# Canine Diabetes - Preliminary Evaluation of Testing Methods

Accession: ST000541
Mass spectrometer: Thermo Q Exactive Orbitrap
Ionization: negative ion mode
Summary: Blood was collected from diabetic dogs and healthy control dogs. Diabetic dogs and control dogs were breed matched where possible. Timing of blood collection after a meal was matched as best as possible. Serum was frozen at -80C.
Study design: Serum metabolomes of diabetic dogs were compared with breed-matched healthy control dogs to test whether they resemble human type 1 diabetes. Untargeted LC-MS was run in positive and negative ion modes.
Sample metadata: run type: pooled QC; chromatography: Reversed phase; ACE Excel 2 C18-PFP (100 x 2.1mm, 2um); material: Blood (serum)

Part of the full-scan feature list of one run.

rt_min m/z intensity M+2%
9.17 211.018 1.1e5 -
9.17 164.035 5.6e5 -
9.17 429.069 1.8e5 -
9.17 357.070 1.1e5 -
9.17 367.098 6.0e5 -
9.17 331.048 3.1e5 -
9.17 71.049 3.0e5 -
9.17 541.265 2.5e5 -
9.17 329.100 1.8e5 -
9.17 615.193 1.1e5 -
9.17 127.040 9.2e4 -
9.18 289.082 7.6e5 35
9.18 277.129 6.1e5 -
9.18 83.049 4.4e5 -
9.18 547.206 3.4e5 -
9.18 257.012 2.6e5 -
9.18 553.224 1.9e5 -
9.18 321.019 1.7e5 -
9.18 316.100 1.4e5 -
9.18 241.108 1.2e5 -
9.18 145.051 9.5e4 -
9.18 153.092 5.6e5 -
9.18 245.139 4.9e5 -
9.18 212.002 3.2e5 -
9.18 170.871 2.3e5 -
9.18 356.997 1.7e5 -
9.18 81.034 1.5e5 -
9.18 351.053 1.3e5 -
9.18 358.993 1.1e5 -
9.18 189.113 5.1e5 -
9.18 283.028 1.8e5 -
9.18 172.868 1.6e5 -
9.18 248.111 1.3e5 -
9.18 126.881 1.1e5 -
9.19 463.193 1.7e5 -
9.19 441.210 6.3e5 -
9.19 164.836 4.3e5 -
9.19 277.066 4.2e5 -
9.19 457.176 3.4e5 -
9.19 261.020 1.5e5 -
9.19 339.037 1.2e5 -
9.19 275.130 1.1e5 -
9.19 275.114 1.1e5 -
9.19 272.053 1.9e5 -
9.19 349.202 1.9e5 -
9.19 211.097 1.8e5 -
9.20 287.021 2.7e5 -
9.20 173.119 2.2e5 -
9.20 255.086 1.6e5 -
9.20 347.170 1.2e5 -
9.20 276.994 3.3e5 -
9.20 645.218 1.6e5 -
9.20 350.151 1.2e5 -
9.20 255.033 1.1e5 -
9.20 245.056 7.5e5 -
9.20 247.052 2.0e5 -
9.21 243.123 7.3e5 -
9.21 100.961 9.3e4 -
9.21 307.057 2.3e5 -
9.21 143.108 2.9e5 -
9.21 169.087 3.2e5 -
9.21 71.012 1.5e5 -
9.22 94.980 1.1e5 -
9.22 185.083 4.0e5 -
9.22 165.020 4.0e5 -
9.22 441.148 4.0e5 -
9.22 226.074 3.9e5 -
9.23 429.121 7.7e5 32
9.23 88.988 6.7e5 -
9.23 98.025 1.0e5 -
9.23 187.369 5.1e5 -
9.23 303.108 4.2e5 -
9.23 451.104 2.3e5 -
9.23 234.974 2.1e5 -
9.24 247.052 2.1e5 -
9.24 276.994 3.0e5 -
9.24 278.990 1.3e5 -
9.24 211.084 1.1e5 -
9.24 257.140 1.0e5 -
9.25 287.022 2.8e5 -
9.25 275.104 2.5e5 -
9.25 255.085 1.4e5 -
9.25 261.021 1.4e5 -
9.25 267.038 1.3e5 -
9.25 277.066 5.0e5 -
9.25 211.097 4.8e5 -
9.25 339.037 1.9e5 -
9.26 159.103 1.8e5 -
9.27 119.947 1.3e5 -
9.27 145.087 7.2e5 -
9.27 152.979 1.4e5 -
9.28 171.103 2.7e5 -
9.28 287.150 2.0e5 -
9.28 279.033 1.2e5 -
9.28 283.028 1.0e5 -
9.30 233.043 2.0e5 -
9.30 121.066 1.4e5 -
9.30 146.961 1.8e5 -
9.31 232.995 5.2e5 9
9.31 175.959 1.8e5 -
9.32 445.208 1.1e5 -
9.33 383.153 1.1e5 -
9.33 102.957 4.6e5 36
9.33 259.118 1.5e5 -
9.34 259.155 5.7e5 -
9.34 229.108 2.2e5 -
9.34 216.005 1.2e5 -
9.34 281.101 1.1e5 -
9.34 229.144 9.3e4 -
9.34 93.007 1.1e5 -
9.34 189.113 9.1e4 -
9.35 231.160 1.5e5 -
9.35 253.108 1.1e5 19
9.35 317.114 2.7e5 -
9.35 269.139 1.9e5 -
9.36 310.931 9.9e4 -
9.36 164.957 1.3e5 -
9.37 242.943 5.2e5 -
9.37 215.129 2.4e5 -
9.37 204.066 5.7e5 -
9.37 304.914 1.2e5 -
9.37 92.025 1.4e5 -
9.38 180.900 1.1e5 -
9.39 226.018 7.8e5 1
9.39 387.185 2.9e5 6
9.39 166.924 2.1e5 -
9.39 200.093 1.4e5 -
9.39 93.007 1.1e5 -
9.39 266.994 1.0e5 -
9.39 229.017 5.0e5 4
9.39 303.181 1.7e5 -
9.39 541.265 1.5e5 6
9.40 287.150 2.6e5 -
9.40 183.103 1.4e5 -
9.40 389.091 1.3e5 -
9.40 201.113 2.3e5 -
9.40 158.979 2.0e5 -
9.41 119.050 1.8e5 -
9.41 167.035 5.2e5 -
9.41 171.103 4.3e5 -
9.41 178.949 1.2e5 -
9.42 164.927 6.3e5 -
9.45 214.145 5.6e5 -
9.45 257.139 2.3e5 -
9.45 219.027 1.9e5 -
9.46 243.077 1.1e5 -
9.46 259.119 1.0e5 -
9.47 343.212 2.3e5 -
9.47 93.007 1.1e5 -
9.47 228.994 2.4e5 -
9.48 495.224 2.2e5 6
9.48 259.155 5.7e5 2
9.49 227.092 1.8e5 -
9.49 257.103 9.8e4 -
9.51 93.007 1.1e5 -
9.52 295.028 7.6e5 -
9.52 311.111 1.5e5 -
9.53 211.098 2.0e5 -
9.54 303.076 2.2e5 -
9.54 195.066 1.3e5 -
9.54 295.064 1.0e5 -
9.54 241.106 5.3e5 -
9.54 93.007 1.2e5 -
9.54 309.093 1.2e5 -
9.54 541.265 1.9e5 7
9.54 121.030 1.2e5 -
9.54 245.139 1.0e5 -
9.55 245.012 4.2e5 5
9.56 283.119 2.8e5 -
9.57 199.097 5.0e5 -
9.57 317.124 3.0e5 -
9.57 213.113 1.2e5 -
9.57 229.108 9.7e4 -
9.58 163.040 4.7e5 -
9.59 157.087 1.2e5 -
9.59 198.113 1.7e5 -
9.60 525.270 3.0e5 6
9.61 403.162 1.2e5 -
9.61 249.077 9.7e4 -
9.61 93.007 1.1e5 -
9.62 170.944 9.5e4 -
9.63 194.046 2.6e5 -
9.63 127.015 9.5e4 -
9.63 227.002 1.2e5 -
9.63 343.212 1.1e5 -
9.64 271.155 1.6e5 -
9.64 539.249 1.4e5 -
9.64 93.008 1.3e5 -
9.65 180.973 4.7e5 -
9.65 185.082 5.6e5 -
9.66 229.017 1.9e5 -
9.66 381.114 6.1e5 -
9.66 305.095 2.4e5 -
9.66 249.031 1.3e5 -
9.66 473.145 1.0e5 -
9.67 575.238 3.2e5 -
9.67 71.049 2.3e5 -
9.67 581.255 1.9e5 -
9.67 172.868 1.8e5 -
9.67 343.116 1.5e5 -
9.67 371.086 1.4e5 -
9.67 289.145 1.3e5 -
9.67 545.205 1.2e5 -
9.67 144.103 1.0e5 -
9.67 345.064 3.3e5 -
9.67 170.871 2.5e5 -
9.67 443.084 1.7e5 -
9.67 97.065 1.4e5 -
9.67 365.069 1.3e5 -
9.67 126.881 1.2e5 -
9.67 371.011 1.2e5 -
9.67 303.098 7.6e5 -
9.67 530.333 2.5e5 -
9.67 399.148 2.4e5 -
9.67 335.036 2.0e5 -
9.67 141.092 1.8e5 -
9.67 330.193 1.7e5 -
9.67 451.141 1.0e5 -
9.68 464.301 1.3e5 -
9.68 128.878 9.8e4 -
9.68 242.997 4.3e5 -
9.68 267.086 1.6e5 -
9.68 228.161 1.5e5 -
9.68 171.103 1.9e5 -
9.69 227.090 3.7e5 -
9.69 167.130 2.6e5 -
9.69 330.116 1.5e5 -
9.69 125.097 7.5e5 -
9.69 237.114 3.5e5 -
9.70 129.976 2.0e5 -
9.70 211.098 2.9e5 -
9.70 189.113 1.6e5 -
9.70 422.139 1.8e5 -
9.71 273.170 2.2e5 -
9.71 259.155 1.0e5 -
9.73 146.939 4.3e5 -
9.73 166.924 1.8e5 -
9.73 92.025 1.3e5 -
9.73 387.185 1.2e5 10
9.73 310.931 9.9e4 -
9.74 88.988 1.1e5 -
9.74 190.928 6.5e5 -
9.74 140.986 1.3e5 -
9.75 243.124 5.6e5 -
9.75 113.989 1.5e5 -
9.75 317.124 9.2e4 -
9.75 481.244 3.2e5 7
9.75 385.169 1.5e5 -
9.75 183.102 1.2e5 -
9.75 93.007 1.1e5 -
9.76 313.036 7.7e5 4
9.76 345.064 2.1e5 -
9.76 345.181 1.5e5 -
9.77 125.097 5.3e5 -
9.77 303.098 4.6e5 34
9.77 513.268 3.6e5 -
9.77 303.007 1.5e5 -
9.77 291.145 2.5e5 -
9.77 575.238 1.4e5 -
9.77 365.069 9.8e4 -
9.77 375.097 7.4e5 4
9.77 381.114 4.5e5 -
9.77 491.287 1.3e5 -
9.78 443.084 1.7e5 -
9.78 289.146 1.4e5 -
9.78 273.135 1.2e5 -
9.79 252.045 3.2e5 -
9.79 161.024 1.1e5 -
9.79 255.124 4.9e5 -
9.79 165.092 9.5e4 -
9.80 92.025 1.2e5 -
9.80 248.960 1.6e5 -
9.81 281.101 5.4e5 -
9.81 259.118 4.3e5 -
9.81 343.070 2.8e5 -
9.81 317.197 2.4e5 -
9.82 249.090 2.0e5 33
9.83 289.106 9.2e4 -
9.83 462.177 3.3e5 3
9.84 179.071 2.9e5 -
9.84 221.118 2.2e5 -
9.84 402.213 1.3e5 -
9.84 271.118 1.1e5 -
9.85 229.017 4.6e5 3
9.85 217.017 4.0e5 -
9.85 185.082 3.7e5 -
9.85 259.071 2.8e5 33
9.85 183.103 2.6e5 -
9.85 257.140 1.5e5 -
9.85 275.037 1.4e5 -
9.85 139.113 1.4e5 -
9.85 237.090 7.0e5 30
9.85 441.181 3.4e5 5
9.85 447.197 3.0e5 -
9.85 291.009 2.1e5 33
9.85 463.161 1.5e5 -
9.85 291.083 4.7e5 -
9.85 301.038 2.4e5 -
9.85 353.053 2.1e5 -
9.85 299.090 1.7e5 -
9.85 281.054 1.1e5 -
9.86 307.031 9.1e4 -
9.87 187.134 1.2e5 -
9.88 343.212 1.5e5 -
9.88 424.198 2.0e5 -
9.88 304.914 9.8e4 -
9.88 475.195 4.2e5 5
9.88 214.145 2.7e5 -
9.88 331.140 1.6e5 -
9.89 225.113 7.3e5 -
9.89 213.113 7.3e5 -
9.90 96.969 4.0e5 -
9.90 151.040 1.4e5 -
9.91 183.066 1.6e5 -
9.91 87.008 4.4e5 -
9.92 104.954 1.6e5 -
9.92 92.025 1.4e5 -
9.92 464.301 1.9e5 6
9.92 129.976 1.3e5 -
9.92 313.119 1.1e5 -
9.93 169.087 3.9e5 -
9.94 150.002 3.1e5 5
9.94 343.212 1.5e5 -
9.94 193.050 1.3e5 -
9.95 241.107 1.8e5 -
9.95 226.027 1.8e5 -
9.96 347.124 3.8e5 -
9.96 209.037 3.1e5 -
9.96 360.102 2.4e5 -
9.96 298.061 2.3e5 -
9.96 236.090 1.8e5 -
9.96 199.008 1.5e5 30
9.96 277.024 1.1e5 -
9.96 409.223 9.7e4 -
9.96 305.088 1.2e5 -
9.97 140.043 4.7e5 -
9.97 178.051 2.1e5 -
9.97 92.025 1.3e5 -
9.97 273.135 1.2e5 -
9.97 301.063 7.0e5 1
9.97 222.002 4.2e5 -
9.97 194.983 3.8e5 29
9.98 272.999 3.6e5 -
9.98 331.140 3.6e5 -
9.98 227.129 3.4e5 -
9.98 266.982 1.9e5 -
9.99 214.145 5.5e5 -
9.99 440.132 5.2e5 -
9.99 273.171 2.2e5 -
9.99 651.141 1.1e5 -
9.99 646.201 9.2e4 -
10.00 514.284 4.2e5 -
10.00 405.992 4.2e5 63
10.00 418.150 1.7e5 -
10.00 226.018 9.7e4 -
10.00 385.168 2.5e5 -
10.00 378.095 3.7e5 -
10.00 886.336 3.7e5 19
10.00 880.319 3.0e5 -
10.00 365.096 2.4e5 -
10.00 356.117 1.8e5 -
10.00 503.241 1.4e5 -
10.01 222.113 7.1e5 -
10.01 107.049 4.6e5 -
10.01 645.197 3.0e5 -
10.01 376.106 1.6e5 -
10.01 426.049 1.5e5 -
10.01 203.129 1.1e5 -
10.01 345.192 1.1e5 -
10.01 651.215 1.0e5 -
10.01 338.078 6.1e5 28
10.01 410.077 7.5e5 -
10.01 228.160 4.1e5 -
10.01 239.092 3.3e5 -
10.01 164.836 3.0e5 -
10.01 229.144 2.6e5 -
10.01 215.038 1.5e5 -
10.01 223.098 1.1e5 -
10.02 185.082 6.9e5 -
10.02 193.090 3.5e5 -
10.02 416.094 4.0e5 -
10.02 171.103 1.5e5 -
10.02 478.064 1.4e5 -
10.03 173.118 5.9e5 -
10.03 319.129 4.5e5 3
10.03 225.113 3.9e5 -
10.03 297.038 2.6e5 -
10.03 194.983 1.8e5 -
10.03 222.002 2.6e5 -
10.03 179.071 1.5e5 -
10.04 272.999 1.3e5 -
10.04 92.025 1.2e5 -
10.06 347.244 3.2e5 3
10.06 166.924 1.7e5 -
10.06 146.961 1.7e5 -
10.07 527.213 2.5e5 7
10.07 403.197 1.6e5 -
10.07 497.218 1.2e5 -
10.07 405.192 4.5e5 5
10.07 473.179 1.3e5 -
